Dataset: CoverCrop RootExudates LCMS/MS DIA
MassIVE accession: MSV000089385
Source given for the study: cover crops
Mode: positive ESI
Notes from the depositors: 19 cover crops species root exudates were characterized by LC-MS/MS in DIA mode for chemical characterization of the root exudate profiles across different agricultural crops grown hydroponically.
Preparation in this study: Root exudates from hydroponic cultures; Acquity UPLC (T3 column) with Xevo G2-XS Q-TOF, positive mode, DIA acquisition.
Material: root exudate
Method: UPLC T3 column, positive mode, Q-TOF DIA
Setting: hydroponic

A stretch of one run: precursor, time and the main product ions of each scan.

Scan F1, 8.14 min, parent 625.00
mass/charge: 563.3723, 561.3580, 411.2020, 401.1735, 353.2009, 337.2337, 326.2844, 314.2847, 302.2845, 265.1076
Intensity: 52, 48, 62, 85, 62, 72, 55, 100, 53, 84

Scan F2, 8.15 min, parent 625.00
mass/charge: 563.3727, 411.2026, 401.1743, 353.2005, 337.2345, 326.2855, 314.2849, 302.2849, 265.1080, 207.0656
Intensity: 43, 69, 59, 94, 100, 42, 86, 42, 62, 38

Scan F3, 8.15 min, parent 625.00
mass/charge: 563.3743, 411.2023, 391.2444, 359.2177, 353.2002, 337.2339, 326.2849, 314.2851, 302.2849, 265.1079
Intensity: 32, 58, 32, 37, 96, 100, 36, 72, 33, 51

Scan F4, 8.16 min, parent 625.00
mass/charge: 459.2484, 411.2014, 391.2457, 359.2186, 353.2013, 337.2341, 326.2852, 314.2850, 302.2845, 265.1077
Intensity: 39, 53, 32, 33, 94, 100, 35, 67, 32, 49

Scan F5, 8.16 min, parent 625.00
mass/charge: 459.2463, 411.2013, 391.2459, 359.2179, 353.2006, 337.2342, 326.2845, 314.2845, 302.2848, 265.1082
Intensity: 40, 57, 40, 43, 96, 100, 42, 84, 44, 60

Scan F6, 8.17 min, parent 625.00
mass/charge: 411.2010, 391.2450, 353.2006, 337.2339, 335.2191, 326.2849, 316.3002, 314.2845, 302.2845, 265.1082
Intensity: 59, 51, 66, 76, 48, 55, 53, 100, 55, 60

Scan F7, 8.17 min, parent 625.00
mass/charge: 491.2977, 411.2002, 391.2458, 335.2201, 326.2849, 316.3003, 314.2850, 302.2855, 265.1080, 207.0669
Intensity: 43, 51, 54, 51, 60, 58, 100, 52, 56, 44

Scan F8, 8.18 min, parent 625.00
mass/charge: 447.2725, 401.1747, 391.2455, 335.2197, 326.2848, 316.3004, 314.2849, 302.2851, 265.1082, 207.0660
Intensity: 44, 54, 54, 42, 65, 62, 100, 56, 65, 45

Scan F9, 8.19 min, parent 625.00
mass/charge: 447.2710, 401.1736, 391.2448, 335.2205, 326.2847, 316.3006, 314.2848, 302.2850, 265.1079, 207.0664
Intensity: 35, 100, 45, 34, 46, 44, 83, 40, 49, 34

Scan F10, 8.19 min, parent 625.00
mass/charge: 447.2709, 402.1768, 401.1736, 391.2458, 345.2034, 326.2848, 314.2849, 302.2851, 265.1081, 207.0659
Intensity: 19, 23, 100, 25, 19, 27, 47, 21, 27, 21

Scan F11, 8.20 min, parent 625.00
mass/charge: 447.2723, 402.1766, 401.1734, 391.2448, 345.2039, 328.3003, 326.2851, 314.2847, 302.2851, 265.1075
Intensity: 16, 25, 100, 19, 16, 14, 21, 33, 16, 16

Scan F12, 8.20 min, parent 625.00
mass/charge: 402.1772, 401.1736, 391.2457, 345.2033, 328.3003, 326.2855, 314.2851, 304.3009, 302.2856, 91.0549
Intensity: 25, 100, 15, 14, 14, 17, 30, 19, 15, 19

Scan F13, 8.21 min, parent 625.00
mass/charge: 402.1770, 401.1732, 391.2464, 345.2049, 328.3009, 326.2848, 314.2849, 304.3010, 212.2377, 91.0545
Intensity: 24, 100, 17, 16, 16, 19, 33, 45, 23, 35

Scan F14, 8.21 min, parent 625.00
mass/charge: 402.1767, 401.1736, 391.2474, 328.3003, 326.2847, 314.2852, 304.3009, 302.2858, 212.2384, 91.0546
Intensity: 23, 100, 21, 20, 24, 43, 84, 20, 44, 55

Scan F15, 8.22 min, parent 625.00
mass/charge: 447.2709, 401.1732, 391.2458, 345.2043, 328.3004, 326.2853, 314.2852, 304.3006, 212.2380, 91.0548
Intensity: 23, 82, 23, 25, 29, 27, 51, 100, 51, 64

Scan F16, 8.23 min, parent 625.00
mass/charge: 401.1736, 391.2463, 345.2042, 337.1060, 328.3004, 326.2849, 314.2848, 304.3011, 212.2381, 91.0548
Intensity: 90, 36, 34, 77, 36, 37, 69, 100, 51, 70

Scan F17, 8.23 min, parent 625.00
mass/charge: 401.1730, 391.2466, 338.1096, 337.1055, 326.2850, 314.2843, 304.3007, 105.0340, 91.0546, 77.0392
Intensity: 36, 15, 19, 100, 16, 30, 24, 25, 20, 19

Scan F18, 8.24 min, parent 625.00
mass/charge: 401.1732, 391.2441, 338.1090, 337.1053, 328.3010, 326.2853, 314.2846, 149.0605, 105.0340, 77.0390
Intensity: 16, 7, 20, 100, 7, 8, 15, 10, 26, 18

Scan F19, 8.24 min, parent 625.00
mass/charge: 401.1735, 391.2463, 338.1092, 337.1056, 326.2845, 314.2850, 160.9914, 149.0600, 105.0342, 77.0391
Intensity: 8, 5, 21, 100, 5, 10, 8, 11, 32, 21

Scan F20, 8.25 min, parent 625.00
mass/charge: 401.1739, 391.2459, 338.1089, 337.1060, 326.2849, 314.2847, 160.9914, 149.0602, 105.0339, 77.0390
Intensity: 5, 4, 23, 100, 4, 8, 9, 14, 36, 24

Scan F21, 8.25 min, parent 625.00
mass/charge: 401.1748, 338.1092, 337.2907, 337.1059, 326.2849, 314.2849, 160.9915, 149.0603, 105.0340, 77.0390
Intensity: 4, 23, 4, 100, 4, 7, 9, 14, 37, 24

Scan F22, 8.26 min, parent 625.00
mass/charge: 401.1732, 391.2461, 338.1087, 337.2907, 337.1059, 314.2845, 160.9911, 149.0602, 105.0340, 77.0389
Intensity: 7, 4, 24, 4, 100, 7, 9, 14, 36, 23

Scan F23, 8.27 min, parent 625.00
mass/charge: 401.1737, 338.1090, 337.1057, 328.3003, 326.2849, 314.2852, 160.9913, 149.0601, 105.0341, 77.0390
Intensity: 14, 21, 100, 5, 5, 8, 7, 11, 32, 21

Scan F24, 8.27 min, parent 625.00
mass/charge: 402.1769, 401.1734, 391.2451, 338.1096, 337.1055, 328.3007, 314.2850, 149.0603, 105.0341, 77.0389
Intensity: 8, 32, 7, 20, 100, 8, 12, 9, 27, 18

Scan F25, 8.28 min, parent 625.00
mass/charge: 402.1770, 401.1734, 338.1090, 337.1057, 333.2039, 328.3004, 326.2854, 314.2849, 105.0341, 77.0391
Intensity: 16, 70, 18, 100, 14, 16, 14, 20, 23, 17

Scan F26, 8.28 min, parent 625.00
mass/charge: 447.2711, 402.1766, 401.1734, 391.2460, 337.1055, 335.2191, 333.2036, 328.3007, 326.2854, 314.2849
Intensity: 18, 23, 100, 22, 65, 24, 22, 26, 20, 30

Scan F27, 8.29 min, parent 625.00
mass/charge: 447.2715, 402.1768, 401.1734, 391.2462, 337.1060, 335.2198, 333.2044, 328.3008, 326.2849, 314.2853
Intensity: 25, 23, 100, 32, 36, 34, 30, 40, 30, 41

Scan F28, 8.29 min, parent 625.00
mass/charge: 485.2520, 447.2708, 401.1731, 391.2458, 335.2191, 333.2032, 328.3008, 326.2841, 317.1726, 314.2841
Intensity: 62, 43, 100, 51, 52, 52, 69, 51, 40, 68

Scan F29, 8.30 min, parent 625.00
mass/charge: 485.2518, 401.1731, 391.2457, 335.2199, 333.2034, 328.3002, 326.2845, 317.1732, 314.2845, 133.1005
Intensity: 77, 45, 55, 47, 45, 68, 51, 100, 68, 44

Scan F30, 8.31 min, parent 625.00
mass/charge: 485.2511, 391.2449, 339.1566, 328.2998, 326.2845, 317.1728, 314.2841, 209.1179, 133.1010, 119.0857
Intensity: 42, 29, 25, 36, 27, 100, 37, 26, 35, 26

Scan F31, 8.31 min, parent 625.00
mass/charge: 485.2525, 339.1567, 328.3001, 326.2845, 317.1727, 314.2846, 209.1179, 147.1169, 133.1008, 119.0862
Intensity: 25, 27, 28, 23, 100, 27, 25, 21, 32, 24

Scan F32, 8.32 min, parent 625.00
mass/charge: 391.2442, 339.1558, 328.2997, 326.2851, 317.1727, 314.2835, 209.1180, 147.1169, 133.1003, 119.0860
Intensity: 19, 23, 26, 21, 100, 24, 23, 20, 30, 23

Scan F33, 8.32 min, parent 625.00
mass/charge: 417.2786, 391.2460, 328.3005, 326.2851, 317.1729, 314.2849, 209.1181, 147.1174, 133.1009, 119.0860
Intensity: 24, 25, 33, 27, 100, 32, 24, 23, 33, 26

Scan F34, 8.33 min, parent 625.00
mass/charge: 553.1836, 417.2777, 391.2452, 333.2041, 328.3003, 326.2848, 317.1736, 316.3003, 314.2848, 133.1003
Intensity: 42, 40, 42, 39, 55, 45, 100, 36, 50, 43

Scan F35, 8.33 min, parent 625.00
mass/charge: 553.1829, 419.1497, 391.2463, 333.2044, 328.3003, 326.2848, 317.1731, 316.3005, 314.2849, 281.0823
Intensity: 80, 87, 79, 75, 100, 74, 91, 69, 98, 72

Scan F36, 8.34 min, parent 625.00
mass/charge: 617.3312, 553.1833, 419.1496, 391.2456, 333.2048, 328.3000, 326.2848, 316.3000, 314.2848, 265.1078
Intensity: 79, 69, 68, 79, 72, 100, 76, 69, 90, 73

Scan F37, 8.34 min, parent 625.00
mass/charge: 617.3312, 529.2787, 391.2455, 381.1314, 333.2034, 328.3005, 326.2852, 316.3004, 314.2850, 265.1085
Intensity: 67, 92, 72, 70, 62, 100, 69, 58, 90, 92

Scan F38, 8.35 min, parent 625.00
mass/charge: 529.2771, 391.2449, 381.1317, 359.2200, 331.3115, 328.3001, 326.2846, 314.2845, 265.1075, 207.0657
Intensity: 100, 51, 49, 41, 49, 66, 48, 63, 60, 41

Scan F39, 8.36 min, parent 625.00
mass/charge: 529.2781, 391.2453, 359.2200, 331.3116, 328.3000, 326.2848, 314.2845, 265.1078, 207.0660, 167.1542
Intensity: 100, 38, 65, 93, 57, 39, 52, 49, 33, 40

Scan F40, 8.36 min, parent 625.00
mass/charge: 529.2780, 391.2453, 359.2199, 331.3118, 328.3005, 326.2846, 314.2847, 300.2865, 265.1086, 167.1546
Intensity: 78, 29, 89, 100, 44, 29, 39, 37, 36, 42

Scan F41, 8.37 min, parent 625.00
mass/charge: 529.2770, 359.2197, 335.2195, 331.3115, 328.2999, 327.1695, 314.2847, 300.2878, 265.1082, 167.1543
Intensity: 41, 100, 24, 71, 30, 33, 28, 28, 29, 29

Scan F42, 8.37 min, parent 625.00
mass/charge: 529.2784, 360.2238, 359.2197, 335.2194, 331.3114, 328.3002, 327.1688, 314.2850, 300.2870, 265.1081
Intensity: 18, 21, 100, 24, 39, 26, 30, 26, 20, 25

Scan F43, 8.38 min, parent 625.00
mass/charge: 412.3214, 360.2234, 359.2199, 335.2192, 331.3113, 328.3005, 327.1692, 314.2851, 265.1078, 207.0657
Intensity: 47, 20, 100, 26, 21, 25, 28, 25, 28, 20

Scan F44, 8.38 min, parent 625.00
mass/charge: 413.3238, 412.3213, 359.2194, 335.2188, 328.3002, 327.1691, 316.3003, 314.2847, 265.1078, 207.0657
Intensity: 30, 100, 97, 34, 36, 29, 26, 35, 44, 36

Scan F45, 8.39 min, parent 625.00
mass/charge: 573.3042, 413.3230, 412.3211, 359.2195, 335.2196, 328.3002, 314.2840, 265.1075, 207.0658, 149.0235
Intensity: 31, 29, 100, 56, 31, 32, 31, 47, 47, 32

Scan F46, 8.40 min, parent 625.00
mass/charge: 621.4153, 619.1808, 573.3037, 412.3210, 359.2196, 335.2192, 328.3000, 265.1077, 207.0655, 149.0235
Intensity: 39, 52, 71, 100, 40, 38, 44, 70, 82, 56

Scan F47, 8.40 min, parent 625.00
mass/charge: 621.4166, 619.1817, 573.3044, 412.3212, 335.2197, 328.3002, 265.1079, 229.0480, 207.0658, 149.0239
Intensity: 44, 69, 97, 52, 34, 41, 81, 45, 100, 76

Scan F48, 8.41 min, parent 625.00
mass/charge: 621.4182, 619.1824, 573.3044, 429.1912, 413.1240, 328.3007, 265.1079, 229.0478, 207.0660, 149.0238
Intensity: 37, 73, 80, 31, 31, 35, 69, 39, 100, 68

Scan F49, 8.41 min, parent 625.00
mass/charge: 621.4169, 619.1807, 573.3036, 429.1891, 413.1237, 328.2996, 265.1076, 229.0476, 207.0656, 149.0235
Intensity: 42, 70, 59, 28, 29, 31, 67, 38, 100, 66

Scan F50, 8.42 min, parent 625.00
mass/charge: 621.4171, 619.1812, 573.3035, 471.1664, 413.1230, 328.3002, 265.1078, 229.0479, 207.0657, 149.0237
Intensity: 50, 72, 40, 27, 30, 34, 67, 36, 100, 68

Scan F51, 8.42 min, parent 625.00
mass/charge: 621.4178, 619.1809, 573.3047, 471.1669, 413.1234, 328.2997, 265.1076, 229.0475, 207.0657, 149.0235
Intensity: 66, 74, 28, 25, 29, 39, 61, 30, 100, 65

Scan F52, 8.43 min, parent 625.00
mass/charge: 621.4177, 619.1815, 413.1236, 328.3005, 311.1273, 305.1099, 265.1078, 207.0657, 201.0468, 149.0238
Intensity: 67, 78, 29, 47, 53, 43, 53, 100, 29, 70

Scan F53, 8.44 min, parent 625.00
mass/charge: 621.4182, 619.1816, 328.3003, 311.1271, 305.1098, 279.0940, 265.1081, 207.0658, 201.0470, 149.0239
Intensity: 70, 74, 48, 72, 57, 42, 51, 100, 44, 70

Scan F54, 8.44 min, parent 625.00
mass/charge: 621.4181, 619.1813, 617.3303, 599.2646, 328.3004, 311.1270, 305.1104, 265.1076, 207.0659, 149.0238
Intensity: 85, 77, 64, 48, 51, 79, 63, 48, 100, 71

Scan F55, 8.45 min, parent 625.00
mass/charge: 621.4178, 619.1823, 617.3304, 599.2637, 328.3000, 311.1272, 305.1099, 265.1080, 207.0658, 149.0234
Intensity: 100, 76, 91, 48, 46, 82, 61, 43, 95, 70

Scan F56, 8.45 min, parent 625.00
mass/charge: 621.4185, 619.1819, 617.3305, 599.2654, 359.2202, 311.1273, 305.1104, 207.0656, 201.0468, 149.0238
Intensity: 100, 61, 83, 40, 41, 69, 50, 75, 38, 56

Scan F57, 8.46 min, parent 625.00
mass/charge: 622.4216, 621.4182, 619.1815, 617.3303, 599.2642, 359.2199, 311.1271, 305.1096, 207.0660, 149.0237
Intensity: 31, 100, 41, 58, 33, 52, 56, 37, 52, 39

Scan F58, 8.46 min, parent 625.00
mass/charge: 622.4221, 621.4182, 619.1813, 617.3310, 599.2640, 359.2201, 311.1269, 305.1102, 207.0656, 149.0237
Intensity: 33, 100, 26, 33, 26, 53, 45, 30, 38, 27

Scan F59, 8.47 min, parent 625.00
mass/charge: 622.4218, 621.4182, 599.2628, 359.2195, 328.3006, 311.1271, 305.1101, 276.1025, 207.0661, 201.0469
Intensity: 33, 100, 24, 44, 21, 38, 26, 48, 24, 19

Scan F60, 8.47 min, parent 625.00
mass/charge: 622.4221, 621.4184, 599.2643, 423.1994, 359.2195, 328.3000, 311.1267, 305.1099, 277.1058, 276.1024
Intensity: 31, 100, 18, 15, 29, 18, 31, 21, 17, 80
